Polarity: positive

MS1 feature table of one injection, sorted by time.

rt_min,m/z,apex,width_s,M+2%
18.20,145.962,2.5e1,5,-
18.21,201.004,2.3e1,4,-
18.21,303.891,2.5e1,7,-
18.21,291.872,1.3e1,4,-
18.21,193.930,1.3e1,3,-
18.22,126.969,1.3e1,4,-
18.23,453.793,2.2e1,6,-
18.26,256.894,2.1e1,4,-
18.27,117.938,2.0e1,10,-
18.27,102.095,1.4e1,3,-
18.27,509.721,1.4e1,6,-
18.27,135.950,1.4e1,3,-
18.32,139.966,5.1e1,15,-
18.32,114.966,3.4e1,6,-
18.33,201.008,1.8e1,7,-
18.35,145.932,2.7e1,4,-
18.36,241.891,1.6e1,8,-
18.37,146.951,1.3e1,4,-
18.38,139.969,5.7e1,7,-
18.38,408.797,2.7e1,9,-
18.38,276.895,2.0e1,4,-
18.39,155.000,4.4e1,3,-
18.42,142.966,5.8e1,10,-
18.42,102.092,1.9e1,7,-
18.42,146.935,1.2e1,3,-
18.47,408.793,2.0e1,9,-
18.49,145.944,3.3e1,4,-
18.49,156.969,1.4e1,5,-
18.50,186.963,4.5e1,7,-
18.50,128.953,3.7e1,7,-
18.51,258.890,4.6e1,10,-
18.51,142.964,4.5e1,13,-
18.51,304.905,1.5e1,3,-
18.52,114.968,2.7e1,9,-
18.53,163.943,1.3e1,5,-
18.54,128.955,4.0e1,9,-
18.54,159.970,3.1e1,8,-
18.56,185.982,1.3e1,4,-
18.60,145.931,2.7e1,5,-
18.61,186.960,3.1e1,6,-
